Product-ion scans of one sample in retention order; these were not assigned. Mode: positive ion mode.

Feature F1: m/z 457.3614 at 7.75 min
masses <- c(130.9973, 176.9974, 179.0367, 207.0542, 217.0665, 224.9062, 231.1359, 248.1738, 261.1271, 277.2093, 295.1940, 299.1071, 304.0874, 313.2084, 314.2033, 321.1449, 326.1718, 329.1979, 331.2268, 332.1546, 363.1767, 370.8668)
heights <- c(594, 770, 756, 810, 526, 567, 891, 648, 742, 513, 810, 594, 607, 999, 675, 500, 715, 810, 581, 662, 688, 770)

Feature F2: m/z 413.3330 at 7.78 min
masses <- c(121.1028, 149.0242, 172.0963, 189.0145, 205.1170, 217.1016, 223.0624, 235.1286, 265.1040, 294.1574, 295.1955, 302.1434, 303.1198, 308.1717, 319.9190, 350.1388, 350.8802, 352.8775, 372.9198, 388.2785, 396.1573, 396.2444)
heights <- c(666, 578, 470, 510, 470, 754, 676, 441, 588, 539, 441, 588, 999, 441, 460, 441, 500, 843, 519, 460, 490, 470)

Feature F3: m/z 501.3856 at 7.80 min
masses <- c(122.9759, 125.0126, 126.1053, 133.1011, 158.9702, 245.2009, 297.9753, 320.2143, 335.8751, 346.2837, 368.1997, 369.0862, 372.8888, 373.1920, 409.1876, 417.1993, 433.1890, 441.2537, 453.2147, 465.2971, 466.2979, 499.3447)
heights <- c(689, 562, 999, 548, 760, 548, 577, 844, 605, 675, 605, 844, 675, 816, 521, 900, 521, 633, 703, 507, 788, 633)

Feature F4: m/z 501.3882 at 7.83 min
masses <- c(109.1006, 200.9511, 222.9404, 249.1527, 271.1194, 305.2126, 306.2495, 315.1632, 346.8803, 353.2101, 356.8174, 362.6833, 415.1959, 435.2171, 435.4620, 437.3495, 443.2334, 445.3434, 453.2233, 455.2465, 460.1983, 485.3284)
heights <- c(570, 460, 659, 559, 509, 460, 490, 440, 549, 629, 470, 500, 490, 450, 500, 549, 629, 460, 460, 470, 450, 999)

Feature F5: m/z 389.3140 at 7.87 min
masses <- c(107.9643, 122.0683, 122.1122, 129.0590, 131.0882, 136.9911, 151.0326, 154.9267, 161.0611, 184.0683, 211.1373, 232.2290, 249.0802, 315.2937, 333.2794, 341.2726, 343.1938, 344.1949, 352.8846, 359.1895, 361.2059, 378.2108)
heights <- c(151, 162, 145, 162, 162, 180, 127, 133, 156, 153, 125, 151, 151, 151, 139, 130, 999, 307, 127, 122, 417, 177)

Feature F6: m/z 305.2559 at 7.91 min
masses <- c(91.0534, 93.0673, 95.0829, 105.0689, 107.0850, 109.1008, 117.0729, 119.0861, 121.0995, 131.0843, 133.1023, 135.1147, 145.1039, 147.1162, 149.0975, 161.1311, 163.1518, 171.1152, 175.1489, 189.1631, 235.1687, 245.2309)
heights <- c(356, 350, 536, 674, 691, 679, 373, 999, 864, 566, 709, 541, 315, 491, 298, 288, 270, 270, 446, 225, 215, 343)

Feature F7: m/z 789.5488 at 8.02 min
masses <- c(97.0254, 155.1126, 184.0762, 205.1282, 235.1284, 280.1991, 331.8895, 375.2252, 377.2310, 385.2606, 403.2781, 407.2799, 408.0974, 409.2198, 410.2794, 417.0430, 427.2436, 463.1745, 483.3576, 487.4045, 552.4700, 591.4260)
heights <- c(155, 204, 271, 125, 144, 119, 138, 138, 128, 119, 315, 999, 147, 125, 114, 179, 597, 168, 138, 117, 138, 160)

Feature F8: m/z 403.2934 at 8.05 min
masses <- c(99.0946, 104.1074, 119.0851, 128.0570, 129.0747, 132.0834, 175.1562, 179.1417, 183.9128, 215.1320, 246.1581, 273.1474, 274.1509, 332.2117, 337.1194, 363.2895, 364.2907, 371.2682, 384.2489, 385.2703, 386.2767, 387.2807)
heights <- c(165, 105, 124, 118, 101, 95, 178, 177, 97, 105, 138, 285, 136, 112, 99, 487, 103, 97, 126, 999, 699, 126)

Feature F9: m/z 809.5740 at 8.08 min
masses <- c(184.0731, 226.9628, 226.9709, 317.1376, 326.9265, 346.8839, 385.2658, 403.2823, 404.2757, 405.2870, 414.2717, 414.8917, 426.1718, 426.9076, 427.2543, 428.2418, 429.1910, 429.2606, 430.2633, 445.2341, 554.2676, 806.5522)
heights <- c(117, 104, 145, 119, 102, 117, 97, 670, 184, 97, 106, 113, 115, 115, 284, 150, 171, 999, 271, 119, 126, 115)

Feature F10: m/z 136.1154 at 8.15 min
masses <- c(93.0674, 104.0466, 105.0519, 106.0637, 107.0758, 108.0802, 118.0631, 119.0788, 120.0816, 121.0887, 122.0925, 122.1167, 134.0961, 136.1116)
heights <- c(47, 84, 77, 219, 89, 37, 110, 94, 584, 999, 162, 88, 170, 221)

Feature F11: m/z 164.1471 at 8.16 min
masses <- c(49.0791, 92.0449, 105.0886, 107.0749, 108.0843, 110.9732, 119.0679, 120.0755, 134.0965, 135.1032, 136.1021, 147.0602, 148.1156, 148.1361, 149.1187, 150.1266)
heights <- c(185, 105, 36, 105, 96, 57, 123, 82, 438, 999, 258, 105, 135, 146, 89, 107)

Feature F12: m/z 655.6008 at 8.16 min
masses <- c(150.1290, 192.1376, 224.9267, 226.9559, 257.1221, 293.1670, 295.1170, 295.1580, 298.8932, 316.2167, 339.2278, 339.2852, 340.2828, 341.2947, 383.2559, 385.2800, 390.8667, 403.2990, 426.2375, 454.8854, 519.8428, 532.7864)
heights <- c(172, 156, 150, 279, 180, 158, 113, 161, 169, 134, 142, 999, 244, 113, 145, 126, 129, 113, 137, 107, 145, 107)

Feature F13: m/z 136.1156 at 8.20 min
masses <- c(92.0485, 95.0708, 106.0637, 107.0726, 108.0820, 117.0522, 118.0626, 120.0796, 121.0879, 122.0908, 123.0021, 124.0749, 134.0738, 134.0976)
heights <- c(111, 113, 292, 317, 122, 129, 120, 584, 999, 258, 82, 68, 140, 159)

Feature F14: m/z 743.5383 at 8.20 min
masses <- c(184.0735, 243.9335, 249.1080, 268.9503, 271.0399, 294.9488, 330.1976, 330.8995, 354.8230, 360.8918, 362.2731, 379.1705, 383.2534, 384.2565, 402.2716, 417.2979, 521.8536, 543.0876, 579.0034, 621.9960, 655.8586, 684.4349)
heights <- c(132, 58, 75, 58, 58, 62, 72, 63, 58, 83, 65, 59, 999, 537, 58, 69, 100, 59, 61, 75, 61, 72)

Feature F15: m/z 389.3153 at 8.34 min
masses <- c(105.0689, 109.0642, 119.0885, 123.0798, 125.0984, 133.0759, 135.0789, 135.1201, 137.1333, 143.0868, 147.1181, 149.0976, 158.9632, 177.1275, 179.1425, 184.0696, 189.1206, 193.1533, 204.1460, 227.1469, 229.1881, 233.1902)
heights <- c(134, 123, 135, 314, 69, 70, 155, 131, 72, 79, 69, 103, 72, 108, 999, 86, 74, 69, 68, 67, 75, 82)

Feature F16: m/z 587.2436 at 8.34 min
masses <- c(107.9685, 199.1299, 243.0614, 347.2954, 385.2762, 402.8476, 468.3069, 482.2249, 483.2108, 503.2162, 511.2113, 511.2707, 512.2120, 519.2713, 527.2065, 528.1950, 543.2332, 563.6827, 573.3773, 585.3000, 585.4589, 585.5070)
heights <- c(349, 390, 329, 315, 356, 390, 301, 308, 383, 322, 329, 390, 315, 356, 999, 431, 945, 370, 356, 397, 301, 397)

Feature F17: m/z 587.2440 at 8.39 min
masses <- c(165.0913, 180.9030, 197.0784, 226.9512, 238.1136, 244.9675, 272.9217, 282.8843, 317.8900, 373.9200, 385.2612, 389.2598, 405.2205, 448.8114, 455.2239, 512.2170, 515.2573, 527.2389, 559.2462, 570.2516, 574.2554, 585.2779)
heights <- c(614, 477, 916, 999, 531, 449, 431, 495, 467, 449, 568, 449, 421, 486, 403, 513, 541, 605, 531, 504, 568, 431)

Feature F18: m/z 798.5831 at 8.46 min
masses <- c(107.0874, 121.0940, 175.1461, 184.0740, 185.0815, 185.1379, 199.1553, 220.9303, 228.9503, 239.1832, 267.2209, 286.1873, 303.2340, 331.1577, 331.2291, 387.8903, 447.2565, 455.1745, 482.3618, 633.4501, 780.5450, 782.5442)
heights <- c(54, 57, 55, 999, 113, 51, 66, 52, 59, 60, 52, 60, 59, 51, 59, 60, 60, 54, 54, 53, 74, 63)

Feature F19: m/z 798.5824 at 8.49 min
masses <- c(125.0016, 134.1020, 158.9635, 184.0729, 186.0789, 187.0249, 264.1330, 276.9278, 317.1098, 370.8937, 437.1878, 443.2682, 507.1893, 533.2193, 635.4521, 636.1597, 778.4918, 781.5480, 786.5029, 794.6110, 795.5818, 796.5515)
heights <- c(115, 76, 75, 999, 79, 68, 73, 89, 72, 87, 68, 117, 92, 95, 73, 87, 78, 106, 72, 70, 72, 115)

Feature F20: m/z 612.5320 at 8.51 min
masses <- c(123.1192, 125.1278, 149.1331, 153.1629, 164.9093, 177.1823, 196.1694, 224.0855, 226.9487, 252.1107, 253.1071, 297.2034, 298.2133, 311.1442, 313.9025, 351.2971, 353.1459, 443.2661, 469.3361, 483.3611, 576.3970, 610.5151)
heights <- c(645, 290, 335, 367, 309, 367, 393, 296, 361, 380, 464, 999, 793, 303, 400, 348, 303, 329, 451, 335, 451, 348)

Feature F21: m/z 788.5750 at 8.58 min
masses <- c(184.0729, 185.0739, 193.0934, 226.9526, 249.1432, 294.9317, 305.0768, 337.1893, 345.1366, 362.9182, 379.9370, 421.2191, 433.2759, 435.8232, 467.8634, 605.4879, 606.5346, 703.8419, 729.4857, 730.4352, 731.2617, 731.4844)
heights <- c(999, 118, 130, 304, 115, 147, 130, 110, 135, 132, 137, 122, 127, 135, 113, 201, 115, 120, 343, 135, 145, 118)

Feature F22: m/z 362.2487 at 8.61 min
masses <- c(104.9682, 104.9866, 107.9623, 120.0929, 122.9769, 123.0818, 137.0959, 149.0267, 158.9590, 206.1612, 207.1254, 217.1482, 226.9489, 227.0269, 275.1648, 362.2440)
heights <- c(139, 55, 136, 134, 192, 116, 131, 203, 235, 131, 139, 142, 131, 142, 93, 999)

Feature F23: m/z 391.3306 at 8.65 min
masses <- c(99.0809, 107.0853, 109.0662, 121.0984, 122.0662, 149.0314, 149.1286, 153.1263, 161.1311, 165.0937, 168.1430, 173.0767, 179.1416, 180.1438, 184.8942, 191.1405, 193.1584, 203.1833, 205.1654, 253.1361, 333.2070, 349.3050)
heights <- c(116, 114, 104, 150, 116, 145, 128, 159, 104, 228, 109, 116, 999, 104, 171, 102, 256, 104, 112, 104, 123, 116)

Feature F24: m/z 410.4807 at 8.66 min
masses <- c(105.0642, 137.0541, 149.0241, 150.1305, 161.0554, 179.0712, 184.0725, 186.2308, 189.0085, 191.0744, 240.9161, 251.1294, 264.2718, 291.1579, 321.2730, 349.2009, 369.2508, 371.2230, 380.1761)
heights <- c(918, 999, 516, 773, 725, 951, 805, 951, 354, 483, 983, 741, 693, 967, 580, 435, 451, 741, 838)

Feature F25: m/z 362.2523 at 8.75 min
masses <- c(96.0515, 110.0943, 119.0830, 123.0818, 149.0217, 149.0870, 158.9581, 177.1585, 179.1508, 226.9578, 231.1353, 259.1043, 279.2767, 305.9253, 360.3633)
heights <- c(421, 358, 346, 126, 999, 245, 276, 333, 258, 327, 107, 327, 283, 308, 176)

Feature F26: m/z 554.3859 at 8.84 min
masses <- c(107.9644, 134.9998, 155.1076, 188.0984, 200.9510, 209.0805, 216.9254, 226.9504, 255.1187, 279.8959, 280.8957, 285.1275, 299.1375, 354.1381, 370.7741, 415.3528, 425.9006, 430.8228, 462.8660, 551.3523, 552.2593, 552.3111)
heights <- c(589, 848, 561, 698, 890, 561, 602, 657, 616, 670, 999, 643, 547, 725, 739, 753, 589, 575, 616, 520, 534, 725)

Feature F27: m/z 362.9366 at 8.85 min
masses <- c(90.9826, 148.9608, 158.9616, 191.0798, 191.1073, 226.9497, 233.1155, 245.1228, 261.1137, 267.1165, 307.1520, 318.1342, 348.3123, 360.9645, 361.1952, 361.2480, 361.2935)
heights <- c(235, 281, 999, 294, 398, 294, 268, 242, 392, 424, 287, 379, 144, 104, 274, 601, 333)

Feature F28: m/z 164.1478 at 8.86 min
masses <- c(94.0492, 97.0842, 99.0710, 105.0519, 106.0643, 107.0482, 107.0693, 119.0571, 120.0794, 121.0865, 131.0769, 133.0896, 134.0934, 134.1248, 135.1041, 136.1074, 147.0892, 148.1104, 149.1198, 149.1455, 149.9877, 150.1193)
heights <- c(83, 107, 95, 125, 98, 107, 100, 76, 167, 64, 86, 110, 806, 55, 999, 67, 57, 229, 211, 84, 31, 119)

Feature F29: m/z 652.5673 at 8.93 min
masses <- c(144.0995, 175.0433, 189.1590, 207.1781, 226.9489, 231.0569, 235.1345, 244.9828, 245.1167, 247.2401, 271.1095, 277.1592, 292.2658, 305.1881, 323.1698, 353.2026, 385.8468, 396.3045, 404.9168, 465.2412, 645.2008, 650.5044)
heights <- c(746, 887, 999, 689, 633, 647, 704, 661, 760, 873, 633, 661, 633, 689, 718, 689, 788, 788, 858, 943, 689, 788)

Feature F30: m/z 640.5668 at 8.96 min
masses <- c(94.0707, 103.0344, 125.1375, 157.1048, 173.0823, 193.1631, 213.1119, 240.9259, 241.2009, 267.2700, 268.2733, 280.8898, 295.1876, 295.2512, 297.2041, 305.2342, 331.2562, 335.2624, 372.2368, 432.9706, 434.2263, 638.5408)
heights <- c(238, 199, 192, 199, 288, 238, 188, 260, 217, 213, 185, 203, 409, 203, 999, 224, 203, 256, 245, 242, 188, 459)

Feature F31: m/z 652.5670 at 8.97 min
masses <- c(107.0114, 107.9668, 137.1313, 165.1659, 189.1765, 200.9544, 207.1698, 220.9426, 226.9529, 227.9731, 235.1223, 242.9208, 243.9427, 271.0512, 308.9484, 309.1373, 309.2038, 366.2100, 368.2758, 421.3061, 493.7666, 650.5214)
heights <- c(531, 521, 595, 542, 691, 563, 840, 924, 999, 531, 616, 542, 701, 542, 542, 606, 585, 563, 776, 563, 585, 510)

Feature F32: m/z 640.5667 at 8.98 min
masses <- c(115.0821, 133.0942, 173.1368, 195.1748, 197.2275, 200.9595, 226.9533, 259.9156, 267.2666, 278.1274, 278.2502, 280.1656, 283.1851, 285.2990, 289.1406, 297.2058, 298.2055, 313.1066, 349.2638, 596.0180, 608.5260, 638.6858)
heights <- c(173, 126, 133, 147, 107, 107, 116, 128, 263, 128, 138, 111, 133, 123, 126, 999, 225, 159, 121, 121, 116, 126)

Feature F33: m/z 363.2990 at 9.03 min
masses <- c(107.0849, 109.0663, 119.0863, 121.1020, 123.0792, 133.0992, 135.0787, 149.1283, 158.9640, 165.1292, 167.1384, 175.1510, 179.1422, 180.1454, 181.1448, 193.1570, 263.2048, 275.2074, 277.2085, 307.2256, 331.2621, 332.2625)
heights <- c(54, 79, 73, 58, 228, 42, 39, 60, 41, 55, 56, 44, 999, 180, 56, 72, 51, 43, 58, 43, 59, 36)

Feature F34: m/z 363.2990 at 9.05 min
masses <- c(95.0845, 107.0886, 109.0625, 119.0842, 123.0802, 123.1141, 133.1010, 135.0780, 137.0963, 147.1188, 149.1314, 163.1118, 165.1266, 179.1431, 180.1470, 193.1571, 275.1984, 289.2528, 307.2274, 308.2295, 331.2622, 332.2642)
heights <- c(116, 92, 101, 124, 999, 85, 84, 85, 106, 75, 93, 76, 146, 744, 126, 83, 105, 78, 338, 178, 85, 76)

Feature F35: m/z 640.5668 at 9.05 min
masses <- c(103.0441, 109.0610, 153.1605, 177.1594, 195.1752, 204.1174, 216.9203, 249.1557, 250.1572, 252.8793, 267.2672, 285.2853, 295.1954, 297.2063, 298.2052, 301.1198, 301.1544, 500.4829, 518.4918, 558.9813, 625.5062, 637.5794)
heights <- c(287, 240, 189, 287, 480, 197, 236, 519, 262, 189, 300, 240, 223, 999, 206, 193, 227, 202, 536, 274, 197, 249)

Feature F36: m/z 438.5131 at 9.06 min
masses <- c(161.1284, 193.1623, 214.2544, 219.9254, 237.1037, 242.2738, 266.2815, 303.1920, 307.1763, 323.1588, 364.2993, 368.2452, 371.1687, 412.1555, 434.4778, 435.1749, 436.1345, 436.7581)
heights <- c(965, 666, 932, 999, 766, 316, 799, 982, 849, 583, 500, 449, 449, 500, 366, 333, 649, 483)

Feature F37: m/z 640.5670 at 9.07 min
masses <- c(56.0151, 107.9643, 153.1630, 158.9655, 176.9493, 177.1665, 216.9317, 226.9488, 262.2565, 284.9762, 290.8961, 297.2048, 298.2082, 299.2097, 312.3040, 356.3097, 437.8902, 466.2244, 500.4775, 501.4985, 518.4911, 525.7444)
heights <- c(403, 410, 500, 425, 410, 380, 462, 462, 455, 380, 373, 999, 395, 418, 358, 395, 388, 455, 358, 477, 947, 418)

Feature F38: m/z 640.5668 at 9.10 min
masses <- c(132.9868, 218.9328, 225.0767, 226.9527, 243.9442, 249.2570, 262.9186, 263.2576, 267.2704, 285.2764, 297.2069, 335.2235, 350.8289, 438.4960, 446.4331, 500.4797, 500.7832, 517.1979, 518.4901, 519.4887, 543.4385, 638.5270)
heights <- c(511, 406, 338, 360, 398, 466, 375, 345, 511, 451, 345, 330, 345, 368, 428, 999, 413, 398, 901, 526, 383, 345)

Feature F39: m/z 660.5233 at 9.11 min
masses <- c(149.1314, 158.9637, 178.1673, 246.2404, 262.2549, 280.2562, 281.2632, 301.1653, 380.2896, 456.8373, 500.4837, 501.4847, 502.4708, 518.4923, 518.6019, 519.4997, 520.4963, 527.1757, 603.4772, 603.8682, 642.5154, 657.4432)
heights <- c(101, 94, 111, 115, 388, 141, 92, 130, 130, 105, 399, 369, 105, 999, 107, 399, 105, 109, 168, 141, 113, 107)

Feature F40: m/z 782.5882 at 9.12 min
masses <- c(184.0746, 185.0743, 186.0774, 189.0144, 226.9521, 352.1419, 353.0949, 393.3070, 417.2919, 440.1559, 446.8996, 472.9060, 534.8661, 562.8339, 598.8799, 602.8656, 728.7812, 764.5556, 765.5616, 765.6244, 779.6032, 782.5962)
heights <- c(999, 133, 82, 71, 84, 67, 70, 55, 84, 57, 94, 76, 55, 55, 67, 76, 57, 150, 88, 54, 66, 64)

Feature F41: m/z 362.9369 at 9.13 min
masses <- c(123.0778, 149.0195, 158.9629, 161.1390, 179.1401, 226.0270, 226.9533, 237.1443, 250.0839, 277.1532, 290.2049, 291.2263, 295.2716, 300.8894, 302.8050, 307.2261, 319.2364, 332.2637, 345.2298, 361.1167, 361.2319, 361.2902)
heights <- c(247, 222, 999, 293, 288, 232, 560, 237, 217, 383, 323, 227, 318, 232, 212, 237, 283, 202, 172, 207, 308, 247)

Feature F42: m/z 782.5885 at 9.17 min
masses <- c(125.0007, 158.9663, 184.0718, 185.0715, 193.0701, 289.0984, 294.9240, 302.9099, 304.1790, 337.8455, 362.9313, 393.3433, 418.2973, 439.5012, 439.8517, 468.8600, 483.3479, 604.4743, 659.7766, 764.5552, 764.6250, 765.5586)
heights <- c(51, 60, 999, 118, 51, 63, 54, 52, 57, 52, 52, 57, 64, 77, 61, 63, 55, 52, 59, 102, 60, 104)

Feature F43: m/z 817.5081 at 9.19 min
masses <- c(158.9623, 200.9527, 226.9656, 236.1504, 265.9583, 282.8895, 311.1183, 360.3123, 375.2961, 394.8880, 410.8413, 413.2733, 439.8683, 444.1822, 477.1006, 479.3158, 479.8606, 486.3081, 503.4141, 515.2684, 543.2962, 658.8208)
heights <- c(351, 473, 442, 435, 473, 343, 503, 701, 351, 381, 374, 389, 435, 351, 389, 358, 343, 427, 381, 999, 389, 465)

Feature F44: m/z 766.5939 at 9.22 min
masses <- c(184.0732, 185.0745, 226.9504, 393.2975, 394.2997, 395.3031)
heights <- c(267, 34, 31, 999, 451, 86)

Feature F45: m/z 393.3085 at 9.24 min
masses <- c(123.1214, 139.9981, 149.0241, 149.0918, 150.0260, 179.1347, 189.8819, 205.1136, 242.8377, 260.8529, 271.1221, 281.1716, 282.1748, 391.3266, 391.3699)
heights <- c(101, 71, 999, 56, 259, 101, 82, 108, 112, 117, 99, 220, 117, 43, 123)

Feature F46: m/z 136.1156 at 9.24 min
masses <- c(93.0530, 95.0864, 104.0505, 104.9906, 106.0645, 107.0657, 108.0812, 115.0563, 118.0644, 119.0721, 120.0796, 121.0879, 122.0908, 122.1253, 128.0794, 132.0811, 134.0955, 136.1117)
heights <- c(87, 56, 46, 21, 205, 74, 60, 64, 63, 72, 409, 999, 174, 39, 22, 39, 246, 249)

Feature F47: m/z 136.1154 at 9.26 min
masses <- c(91.0527, 92.0487, 94.0587, 95.0845, 104.0506, 106.0630, 107.0728, 108.0801, 109.0797, 115.0542, 116.0555, 118.0609, 120.0801, 120.1430, 121.0874, 121.1114, 121.8989, 122.0891, 123.1546, 134.0969)
heights <- c(45, 55, 63, 29, 85, 180, 63, 144, 72, 60, 56, 74, 769, 26, 999, 72, 32, 318, 29, 306)

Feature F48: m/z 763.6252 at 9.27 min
masses <- c(184.0737, 226.9550, 232.8996, 259.9218, 263.9803, 284.1536, 285.9377, 341.8865, 393.1952, 393.2951, 394.2992, 395.2953, 396.6940, 421.9073, 571.9337, 657.4455, 693.4833, 760.6022)
heights <- c(388, 44, 20, 24, 28, 20, 24, 20, 20, 999, 301, 66, 22, 41, 20, 21, 20, 20)

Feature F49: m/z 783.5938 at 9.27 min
masses <- c(90.9768, 135.0043, 158.9631, 184.0751, 200.9508, 243.9525, 336.9343, 352.9030, 379.9310, 393.2961, 394.2988, 395.3018, 413.2639, 414.2634, 416.3478, 431.2645, 443.9327, 446.7971, 534.8781, 764.5563, 772.6699, 781.5688)
heights <- c(46, 56, 44, 240, 49, 49, 43, 49, 41, 999, 264, 59, 449, 190, 48, 54, 48, 55, 55, 57, 46, 44)

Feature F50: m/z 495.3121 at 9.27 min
masses <- c(124.8967, 158.9648, 162.0188, 200.9565, 206.9018, 226.9537, 228.8927, 239.2352, 242.2954, 265.0970, 287.8288, 335.1747, 363.8018, 382.3048, 385.1820, 404.3424, 427.3184, 432.3273, 435.1873, 459.3826, 469.7330, 478.5342)
heights <- c(427, 805, 456, 417, 465, 999, 301, 320, 485, 446, 368, 621, 456, 310, 388, 456, 368, 475, 359, 359, 272, 339)

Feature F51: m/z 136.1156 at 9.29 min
masses <- c(91.0509, 93.0658, 94.0644, 95.0730, 103.0463, 104.0501, 105.0559, 106.0636, 106.0847, 108.0824, 115.0566, 117.0677, 118.0625, 120.0805, 120.1585, 120.9014, 121.0876, 122.0910, 124.0753, 132.0791, 134.0958, 136.1118)
heights <- c(66, 53, 63, 67, 66, 56, 56, 290, 80, 74, 73, 30, 54, 785, 26, 53, 999, 212, 52, 54, 266, 390)

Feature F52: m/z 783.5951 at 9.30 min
masses <- c(184.0735, 226.9552, 245.2228, 285.1312, 294.9504, 317.8896, 332.2668, 365.2881, 378.9042, 393.2971, 395.3139, 409.2885, 413.2625, 414.2671, 417.3034, 445.8393, 469.2724, 515.8985, 534.8468, 676.9498, 759.7806, 764.5493)
heights <- c(440, 612, 130, 152, 165, 130, 155, 130, 127, 999, 145, 127, 821, 192, 135, 137, 132, 130, 127, 137, 167, 160)

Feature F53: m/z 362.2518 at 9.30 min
masses <- c(123.0820, 123.1151, 158.9611, 179.1404, 203.9130, 226.9535, 232.0625, 293.2399, 305.1327, 307.2151, 319.1363, 321.1839, 344.2611)
heights <- c(322, 209, 999, 259, 386, 506, 304, 202, 310, 278, 284, 342, 423)

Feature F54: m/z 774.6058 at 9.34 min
masses <- c(150.1286, 158.9737, 184.0707, 200.9558, 226.9566, 259.2063, 285.9406, 320.8547, 324.8526, 333.2349, 333.2713, 345.1467, 368.8864, 372.8992, 392.1927, 437.8643, 462.8562, 505.8657, 556.4750, 606.4642, 661.8249, 746.0440)
heights <- c(244, 353, 315, 554, 999, 310, 271, 277, 255, 375, 310, 358, 358, 244, 233, 532, 304, 239, 282, 239, 255, 277)

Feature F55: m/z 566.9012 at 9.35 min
masses <- c(158.9645, 176.9702, 198.1364, 226.9494, 228.9646, 294.8599, 294.9365, 296.9859, 300.1772, 320.8761, 335.1486, 336.9290, 360.8236, 362.9324, 365.2602, 367.1988, 449.2606, 477.2499, 481.3193, 509.2283, 564.3760, 565.3220)
heights <- c(228, 121, 145, 999, 183, 128, 95, 107, 133, 121, 136, 93, 128, 100, 90, 100, 107, 100, 95, 93, 114, 93)

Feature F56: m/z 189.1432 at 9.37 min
masses <- c(91.0527, 103.0542, 106.9039, 108.9030, 116.0554, 118.9657, 119.9685, 121.0960, 122.0901, 130.9582, 131.0767, 134.0969, 135.1037, 148.1145, 149.1184, 150.1230, 151.1083, 157.0842, 160.0936, 160.1160, 173.1130, 189.1395)
heights <- c(147, 121, 121, 111, 129, 131, 106, 83, 109, 159, 142, 999, 149, 83, 812, 276, 134, 157, 152, 144, 175, 86)

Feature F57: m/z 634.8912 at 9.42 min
masses <- c(158.9622, 168.0633, 226.9488, 243.9379, 245.1080, 265.1758, 291.2230, 294.9323, 296.8675, 311.9289, 317.1598, 342.8785, 354.2291, 355.1324, 357.1304, 371.1701, 393.2998, 434.9192, 502.8935, 514.4992, 548.4744, 559.4163)
heights <- c(549, 112, 999, 153, 123, 136, 134, 120, 128, 147, 115, 166, 150, 177, 158, 156, 115, 139, 123, 126, 147, 117)

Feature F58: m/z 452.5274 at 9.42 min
masses <- c(91.0550, 157.0873, 184.8934, 191.0638, 213.0073, 228.2617, 236.0087, 249.0025, 249.1062, 259.9870, 303.1619, 305.1368, 341.1192, 351.1755, 351.2538, 362.8548, 380.9067, 395.1644, 413.2648, 422.4057, 434.1807, 450.2527)
heights <- c(835, 864, 999, 969, 850, 969, 760, 567, 656, 507, 388, 507, 894, 760, 775, 343, 283, 432, 522, 701, 492, 626)

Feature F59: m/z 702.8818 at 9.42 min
masses <- c(158.9642, 160.1276, 177.1671, 184.0837, 200.9552, 203.0674, 216.9348, 226.9522, 227.9625, 243.9565, 301.0242, 362.9287, 368.8961, 380.1769, 385.2812, 405.3130, 462.8545, 478.8278, 478.9628, 573.8632, 643.4937, 699.4444)
heights <- c(350, 193, 155, 200, 145, 143, 160, 999, 145, 195, 198, 195, 138, 140, 160, 135, 153, 138, 165, 143, 143, 155)

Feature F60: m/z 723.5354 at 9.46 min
masses <- c(107.9645, 158.9683, 213.0796, 216.9288, 226.9527, 228.0960, 262.8859, 337.9247, 350.9512, 361.3016, 362.9339, 363.9545, 393.2924, 396.8787, 412.9164, 444.8400, 447.9094, 461.2625, 609.9073, 662.5343, 686.2923, 720.5674)
heights <- c(607, 594, 891, 729, 729, 769, 905, 594, 756, 769, 702, 756, 999, 648, 850, 662, 796, 621, 675, 635, 878, 999)

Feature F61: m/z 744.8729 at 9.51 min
masses <- c(147.1150, 158.9614, 184.0733, 191.0266, 200.9528, 226.9475, 226.9779, 242.9206, 336.9240, 337.9224, 358.8522, 362.9267, 363.3185, 371.1672, 375.2541, 378.9216, 397.2252, 404.9148, 404.9548, 465.2775, 496.9342, 566.8691)
heights <- c(164, 167, 334, 147, 999, 322, 173, 158, 959, 153, 167, 204, 190, 153, 150, 213, 150, 273, 150, 164, 173, 155)

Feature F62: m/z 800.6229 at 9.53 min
masses <- c(104.1060, 132.1126, 158.9649, 185.0446, 226.9521, 232.1035, 270.9900, 299.1738, 306.8889, 324.9342, 336.9134, 365.0120, 389.8894, 390.8764, 413.2533, 415.8669, 431.2832, 441.4142, 573.3455, 684.5681, 694.3558, 745.4875)
heights <- c(445, 581, 518, 527, 999, 581, 745, 509, 563, 454, 554, 481, 472, 427, 472, 527, 454, 500, 445, 436, 472, 718)

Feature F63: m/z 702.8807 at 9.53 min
masses <- c(158.9675, 200.9443, 226.9490, 226.9897, 227.9531, 240.0474, 294.9337, 350.2743, 359.2140, 362.9272, 370.8948, 387.2884, 388.8448, 393.3020, 430.8370, 430.9086, 451.1469, 461.7894, 505.8643, 522.8481, 523.7541, 588.8651)
heights <- c(187, 145, 999, 118, 249, 133, 257, 136, 131, 276, 163, 121, 145, 126, 133, 195, 160, 109, 116, 121, 145, 173)

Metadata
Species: Acropora yongei
Mass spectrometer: maXis
This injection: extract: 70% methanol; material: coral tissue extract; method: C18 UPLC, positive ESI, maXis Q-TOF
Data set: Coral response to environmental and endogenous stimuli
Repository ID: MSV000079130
